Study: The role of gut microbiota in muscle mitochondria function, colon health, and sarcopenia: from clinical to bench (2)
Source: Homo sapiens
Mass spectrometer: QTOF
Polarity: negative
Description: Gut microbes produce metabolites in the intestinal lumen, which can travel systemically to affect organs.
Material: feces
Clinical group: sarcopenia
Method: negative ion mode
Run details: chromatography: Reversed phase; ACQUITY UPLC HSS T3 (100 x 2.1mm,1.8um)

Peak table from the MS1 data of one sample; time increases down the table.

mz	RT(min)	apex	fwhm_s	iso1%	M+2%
128.051	4.68	1.5e3	3	-	-
449.156	4.68	5.1e2	5	-	-
367.177	4.68	3.9e2	6	-	-
192.958	4.68	3.3e2	3	-	-
452.118	4.69	5.3e2	2	-	-
301.165	4.69	4.4e2	4	-	-
399.165	4.69	4.4e2	2	-	-
477.212	4.69	4.1e2	2	-	-
371.168	4.69	4.0e2	5	-	-
981.015	4.69	3.1e2	12	-	-
287.149	4.70	1.3e3	4	-	-
357.191	4.70	9.7e2	7	-	-
253.109	4.70	5.7e2	2	-	-
273.077	4.71	9.0e2	3	-	-
345.191	4.71	4.9e2	21	-	-
983.990	4.71	3.6e2	32	-	-
403.193	4.71	3.0e2	3	-	-
305.143	4.71	6.6e2	3	-	-
368.138	4.71	4.2e2	3	-	-
411.202	4.71	3.7e2	14	-	-
553.319	4.72	8.7e2	3	-	-
654.311	4.72	6.0e2	6	-	-
651.289	4.72	5.3e2	8	-	-
754.290	4.72	4.6e2	3	-	-
493.217	4.72	4.1e2	4	-	-
443.225	4.72	3.0e2	9	-	-
239.129	4.73	7.6e2	5	-	-
661.285	4.73	6.3e2	3	-	-
609.327	4.73	6.1e2	5	-	-
471.187	4.73	5.2e2	3	-	-
707.322	4.73	4.9e2	4	-	-
225.112	4.73	4.8e2	3	-	-
604.367	4.73	3.1e2	3	-	-
615.314	4.74	8.4e2	6	48	-
406.207	4.74	6.0e2	9	-	-
387.188	4.74	5.9e2	4	-	-
911.488	4.74	4.8e2	2	-	-
693.258	4.74	4.7e2	3	-	-
627.337	4.74	4.2e2	6	-	-
257.131	4.74	4.2e2	2	-	-
689.285	4.74	3.2e2	2	-	-
678.309	4.75	1.4e3	6	39	-
380.145	4.75	1.2e3	3	-	-
694.277	4.75	9.5e2	6	-	-
713.281	4.75	7.9e2	8	35	-
378.118	4.75	5.1e2	3	-	-
263.131	4.75	4.7e2	2	-	-
736.238	4.75	4.4e2	6	-	-
273.169	4.75	3.2e2	4	-	-
409.222	4.75	3.2e2	6	-	-
315.123	4.75	7.5e2	3	-	-
408.223	4.75	5.5e2	8	-	-
271.154	4.75	5.3e2	18	-	-
315.181	4.75	4.9e2	18	-	-
387.238	4.75	4.1e2	10	-	-
429.248	4.75	3.9e2	9	-	-
413.216	4.75	3.8e2	9	-	-
1036.992	4.75	3.7e2	11	-	-
417.160	4.75	3.5e2	3	-	-
289.111	4.75	3.4e2	3	-	-
602.352	4.75	3.1e2	4	-	-
445.242	4.75	3.0e2	6	-	-
415.190	4.76	3.6e2	7	-	-
481.175	4.77	7.4e2	3	-	-
565.213	4.77	3.1e2	5	-	-
686.338	4.78	6.9e2	6	55	-
493.240	4.79	5.8e2	2	-	-
385.222	4.79	3.9e2	26	-	-
249.978	4.79	2.9e2	14	-	-
417.132	4.80	8.6e2	4	-	-
417.156	4.80	7.8e2	3	-	-
425.216	4.80	4.0e2	9	-	-
913.504	4.80	1.4e3	3	61	38
355.142	4.80	1.3e3	3	-	-
563.234	4.80	4.0e2	4	-	-
567.136	4.80	3.6e2	2	-	-
551.110	4.80	3.5e2	2	-	-
384.176	4.81	1.4e3	4	-	-
500.239	4.81	9.6e2	6	30	-
291.171	4.81	7.0e2	4	-	-
301.108	4.81	6.6e2	2	-	-
331.176	4.81	4.3e2	4	-	-
227.129	4.81	4.1e2	44	-	-
359.159	4.81	3.9e2	5	-	-
653.335	4.81	3.1e2	3	-	-
317.175	4.82	1.3e3	2	-	-
320.192	4.82	1.0e3	2	-	-
321.178	4.82	8.3e2	5	-	-
303.171	4.82	4.6e2	3	-	-
257.138	4.82	3.6e2	5	-	-
397.185	4.82	3.1e2	8	-	-
482.178	4.82	2.8e2	2	-	-
419.182	4.83	1.4e3	3	31	-
317.196	4.83	1.2e3	3	-	-
371.168	4.83	5.5e2	4	-	-
273.170	4.83	3.7e2	4	-	-
468.212	4.84	5.4e2	5	-	-
568.195	4.84	4.8e2	2	-	-
238.109	4.84	3.5e2	2	-	-
533.223	4.85	1.2e3	3	46	-
265.073	4.85	8.7e2	3	-	-
506.205	4.85	5.8e2	2	-	-
405.227	4.85	5.7e2	2	-	-
327.087	4.85	5.3e2	6	-	-
477.943	4.85	4.9e2	5	-	-
476.948	4.85	4.2e2	4	-	-
427.100	4.85	1.3e3	5	-	-
437.972	4.85	1.1e3	5	-	-
907.446	4.85	8.2e2	3	52	-
123.045	4.85	5.2e2	2	-	-
486.223	4.85	5.2e2	9	-	-
724.281	4.85	4.9e2	2	-	-
661.286	4.86	1.5e3	3	37	-
439.969	4.86	7.9e2	5	-	-
411.075	4.86	7.5e2	4	-	-
224.826	4.86	3.2e2	4	-	-
115.077	4.87	4.4e2	19	-	-
383.157	4.87	3.3e2	5	-	-
415.186	4.87	3.2e2	6	-	-
315.116	4.88	4.4e2	4	-	-
405.166	4.88	3.8e2	3	-	-
117.020	4.88	3.6e2	10	-	-
210.113	4.88	3.2e2	4	-	-
514.891	4.88	3.0e2	5	-	-
357.155	4.89	1.2e3	9	-	-
429.197	4.89	6.1e2	4	-	-
281.102	4.89	4.2e2	2	-	-
195.933	4.89	4.1e2	4	-	-
289.192	4.90	9.8e2	7	-	-
257.166	4.90	9.8e2	7	-	-
364.140	4.90	7.8e2	3	-	-
401.184	4.90	7.7e2	6	-	-
387.179	4.90	6.9e2	8	-	-
337.120	4.90	6.8e2	2	-	-
333.182	4.90	6.4e2	2	-	-
271.155	4.90	4.0e2	9	-	-
691.351	4.90	4.0e2	10	-	-
687.356	4.90	3.0e2	3	-	-
301.144	4.90	9.5e2	3	-	-
331.175	4.90	8.6e2	6	-	-
355.175	4.90	6.4e2	9	-	-
361.166	4.90	3.1e2	2	-	-
447.206	4.90	2.8e2	2	-	-
138.020	4.91	9.3e2	17	-	-
349.176	4.91	8.3e2	5	-	-
502.254	4.92	7.1e2	3	-	-
751.262	4.92	7.1e2	2	-	-
502.219	4.92	4.4e2	9	-	-
141.017	4.92	3.4e2	8	-	-
557.097	4.93	4.9e2	2	-	-
173.013	4.93	4.7e2	9	-	-
459.169	4.93	3.8e2	5	-	-
519.150	4.93	3.6e2	2	-	-
1031.486	4.94	8.8e2	3	77	62
599.987	4.94	8.8e2	3	-	-
597.989	4.94	6.9e2	3	-	-
203.059	4.94	6.6e2	3	-	-
495.106	4.94	5.7e2	3	-	-
601.984	4.94	5.1e2	2	-	-
379.094	4.94	4.7e2	3	-	-
781.273	4.94	4.7e2	2	-	-
507.232	4.94	3.8e2	4	-	-
562.013	4.94	3.6e2	2	-	-
564.010	4.94	3.2e2	2	-	-
223.840	4.94	3.0e2	7	-	-
406.113	4.95	1.6e3	3	-	-
343.118	4.95	1.4e3	3	-	-
175.045	4.95	8.2e2	4	-	-
538.108	4.95	4.3e2	3	-	-
497.103	4.95	3.7e2	2	-	-
537.077	4.95	3.7e2	2	-	-
253.050	4.95	1.3e3	3	-	-
823.323	4.95	1.1e3	3	52	51
535.239	4.95	5.3e2	3	-	-
299.149	4.95	4.4e2	14	-	-
379.132	4.95	3.8e2	4	-	-
526.049	4.95	3.4e2	2	-	-
213.113	4.95	3.4e2	16	-	-
889.283	4.96	8.7e2	2	52	68
428.202	4.96	8.1e2	4	40	-
272.092	4.96	4.3e2	2	-	-
508.221	4.96	4.2e2	3	-	-
488.239	4.96	3.5e2	2	-	-
139.113	4.97	1.0e3	6	-	-
467.119	4.97	3.9e2	3	-	-
551.093	4.97	3.9e2	3	-	-
624.345	4.97	2.8e2	4	-	-
369.191	4.98	5.4e2	21	-	-
613.965	4.98	5.1e2	2	-	-
237.122	4.98	4.5e2	3	-	-
1045.466	4.98	3.1e2	2	-	-
473.109	4.99	1.6e3	3	27	41
549.095	4.99	9.4e2	3	-	-
514.123	4.99	7.4e2	4	-	-
429.120	4.99	3.4e2	3	-	-
981.017	4.99	2.8e2	8	-	-
137.061	5.00	4.8e2	2	-	-
359.206	5.00	1.4e3	4	-	-
343.175	5.00	5.4e2	7	-	-
415.230	5.00	4.2e2	18	-	-
285.170	5.00	2.7e2	3	-	-
255.065	5.01	1.1e3	3	-	-
285.040	5.01	4.5e2	4	-	-
416.181	5.01	4.1e2	2	-	-
241.145	5.01	3.0e2	4	-	-
379.186	5.02	1.2e3	3	-	-
832.357	5.02	1.0e3	3	50	-
415.676	5.02	4.7e2	3	-	-
491.284	5.02	4.3e2	22	-	-
498.127	5.02	4.3e2	3	-	-
403.232	5.02	2.8e2	3	-	-
690.341	5.02	2.8e2	3	-	-
691.350	5.02	2.8e2	3	-	-
183.102	5.03	1.2e3	3	-	-
501.215	5.03	7.4e2	4	-	-
325.978	5.03	6.9e2	5	-	-
363.948	5.03	5.3e2	7	-	-
361.954	5.03	4.7e2	5	-	-
117.020	5.03	4.0e2	8	-	-
327.974	5.03	4.0e2	5	-	-
419.181	5.03	3.0e2	3	-	-
223.096	5.04	5.3e2	9	-	-
257.139	5.04	4.1e2	8	-	-
389.165	5.04	3.7e2	24	-	-
589.303	5.04	3.3e2	6	-	-
603.318	5.05	4.5e2	5	-	-
449.112	5.05	7.1e2	3	-	-
674.346	5.05	6.6e2	7	-	-
561.290	5.05	3.9e2	8	-	-
187.134	5.05	3.4e2	4	-	-
491.226	5.05	2.9e2	2	-	-
329.159	5.06	9.4e2	5	-	-
319.949	5.06	8.0e2	4	-	-
479.264	5.06	5.1e2	3	-	-
371.206	5.06	4.9e2	20	-	-
429.158	5.06	3.2e2	5	-	-
247.155	5.06	3.1e2	8	-	-
158.847	5.06	3.0e2	3	-	-
224.827	5.06	2.9e2	6	-	-
175.076	5.07	1.4e3	3	-	-
371.170	5.07	1.3e3	4	-	-
317.951	5.07	1.2e3	4	-	-
291.054	5.07	5.1e2	3	-	-
315.123	5.07	4.1e2	3	-	-
245.139	5.07	3.6e2	6	-	-
378.118	5.07	3.2e2	2	-	-
238.072	5.08	1.4e3	3	-	-
149.097	5.08	1.3e3	3	-	-
278.063	5.08	1.1e3	3	-	-
357.922	5.08	1.0e3	3	-	-
294.029	5.08	8.1e2	2	-	-
331.175	5.08	7.7e2	3	-	-
251.044	5.08	6.0e2	3	-	-
106.043	5.08	5.9e2	3	-	-
313.035	5.08	5.8e2	3	-	-
409.161	5.08	4.6e2	2	-	-
229.063	5.08	3.7e2	2	-	-
147.081	5.08	3.5e2	3	-	-
569.191	5.08	2.7e2	2	-	-
363.144	5.09	6.9e2	4	-	-
661.285	5.09	5.5e2	3	-	-
222.830	5.09	3.3e2	15	-	-
273.170	5.10	9.6e2	4	-	-
689.338	5.10	6.5e2	15	54	-
277.108	5.10	3.7e2	2	-	-
357.190	5.10	1.1e3	13	-	-
301.165	5.11	8.2e2	4	-	-
450.295	5.11	4.7e2	10	-	-
411.075	5.12	3.6e2	2	-	-
473.948	5.13	1.3e3	3	22	91
427.100	5.13	1.1e3	3	-	-
463.207	5.13	9.4e2	4	-	-
437.971	5.13	9.1e2	3	-	-
439.969	5.13	6.4e2	3	-	-
269.118	5.13	6.2e2	2	-	-
477.943	5.13	4.8e2	2	-	-
479.201	5.13	4.5e2	5	-	-
329.195	5.13	3.8e2	11	-	-
427.233	5.14	7.3e2	26	-	-
583.181	5.14	3.9e2	2	-	-
301.108	5.14	3.7e2	2	-	-
447.204	5.15	1.5e3	4	29	-
299.095	5.15	4.9e2	6	-	-
229.144	5.15	4.4e2	45	-	-
285.171	5.15	2.9e2	3	-	-
304.077	5.15	7.5e2	3	-	-
675.324	5.15	6.9e2	14	-	-
399.200	5.15	4.4e2	68	-	-
439.232	5.15	4.1e2	27	-	-
91.056	5.15	3.8e2	7	-	-
178.834	5.16	6.4e2	43	-	-
693.331	5.16	6.0e2	9	-	-
223.840	5.16	4.8e2	49	-	-
367.174	5.16	3.5e2	7	-	-
224.564	5.16	3.1e2	7	-	-
659.328	5.17	7.6e2	20	36	-
383.152	5.17	6.2e2	2	-	-
222.830	5.17	4.6e2	40	-	-
386.170	5.17	3.0e2	2	-	-
415.216	5.18	1.1e3	3	-	-
194.928	5.18	6.9e2	15	-	-
311.149	5.18	5.8e2	8	-	-
249.079	5.18	5.4e2	2	-	-
130.066	5.18	4.8e2	2	-	-
403.151	5.18	4.3e2	3	-	-
243.899	5.18	2.9e2	10	-	-
331.155	5.19	1.1e3	3	-	-
143.865	5.19	8.4e2	33	-	-
394.197	5.19	6.4e2	13	-	-
329.138	5.19	4.4e2	2	-	-
687.358	5.19	4.1e2	8	-	-
392.133	5.19	3.8e2	3	-	-
641.315	5.19	2.9e2	4	-	-
224.062	5.20	1.1e3	12	-	-
705.368	5.20	1.0e3	8	-	-
395.205	5.20	9.7e2	12	-	-
259.816	5.20	9.7e2	26	-	-
545.296	5.20	5.8e2	3	-	-
645.311	5.20	4.6e2	2	-	-
569.313	5.20	6.5e2	7	-	-
415.178	5.20	4.3e2	26	-	-
674.346	5.20	4.3e2	5	-	-
293.138	5.20	2.9e2	2	-	-
655.332	5.21	3.0e2	8	-	-
277.108	5.22	7.5e2	3	-	-
646.200	5.22	5.6e2	2	-	-
369.190	5.22	4.1e2	9	-	-
387.237	5.22	3.8e2	18	-	-
141.868	5.23	1.3e3	44	-	-
324.132	5.23	4.3e2	7	-	-
117.020	5.23	4.2e2	22	-	-
386.173	5.23	3.8e2	3	-	-
443.223	5.23	2.9e2	4	-	-
213.112	5.24	4.3e2	8	-	-
197.903	5.24	4.2e2	24	-	-
129.092	5.24	3.4e2	6	-	-
375.273	5.24	3.0e2	3	-	-
498.128	5.25	1.2e3	3	38	-
593.247	5.25	4.6e2	5	-	-
477.247	5.25	4.4e2	2	-	-
413.216	5.25	4.0e2	22	-	-
471.257	5.25	3.0e2	15	-	-
168.030	5.25	7.2e2	11	-	-
195.933	5.25	4.8e2	22	-	-
231.052	5.25	3.9e2	5	-	-
511.243	5.25	3.9e2	2	-	-
297.170	5.25	2.9e2	5	-	-
1036.990	5.26	3.6e2	7	-	-
341.196	5.27	1.1e3	4	-	-
431.180	5.27	7.1e2	4	-	-
605.296	5.27	4.7e2	5	-	-
502.140	5.27	4.2e2	3	-	-
500.143	5.28	9.7e2	3	-	-
192.958	5.28	5.9e2	22	-	-
403.232	5.28	5.3e2	13	-	-
141.017	5.28	4.5e2	12	-	-
224.826	5.28	3.2e2	11	-	-
413.162	5.29	1.2e3	6	31	-
257.139	5.29	6.9e2	3	-	-
339.147	5.29	5.9e2	2	-	-
371.204	5.29	5.4e2	8	-	-
382.161	5.29	4.1e2	2	-	-
134.098	5.29	3.8e2	2	-	-
475.206	5.29	3.2e2	4	-	-
567.299	5.29	2.8e2	4	-	-
317.149	5.29	2.8e2	3	-	-
307.072	5.29	7.4e2	4	-	-
176.837	5.29	7.1e2	44	-	-
461.217	5.29	3.1e2	2	-	-
657.315	5.29	2.7e2	4	-	-
373.221	5.30	8.0e2	4	-	-
429.196	5.30	6.1e2	8	-	-
492.294	5.30	6.0e2	12	-	-
656.322	5.30	4.6e2	4	-	-
583.291	5.30	3.3e2	7	-	-
660.329	5.30	2.8e2	3	-	-
197.079	5.31	1.0e3	2	-	-
674.335	5.31	7.1e2	8	-	-
631.275	5.32	8.1e2	3	40	-
276.040	5.32	5.1e2	2	-	-
203.832	5.32	4.3e2	10	-	-
457.237	5.32	4.2e2	4	-	-
514.892	5.32	3.2e2	22	-	-
220.845	5.32	3.2e2	13	-	-
350.162	5.32	3.0e2	2	-	-
158.847	5.32	2.9e2	10	-	-
421.258	5.33	1.0e3	3	-	-
385.222	5.33	8.9e2	21	-	-
289.192	5.33	4.5e2	2	-	-
484.253	5.33	4.2e2	2	-	-
415.230	5.33	3.6e2	6	-	-
585.270	5.33	3.5e2	3	-	-
493.294	5.33	3.4e2	12	-	-
232.062	5.34	4.5e2	3	-	-
271.155	5.34	4.4e2	10	-	-
241.144	5.34	4.0e2	24	-	-
291.936	5.34	3.9e2	3	-	-
443.225	5.34	2.9e2	6	-	-
451.231	5.34	2.8e2	6	-	-
397.096	5.34	1.4e3	3	-	-
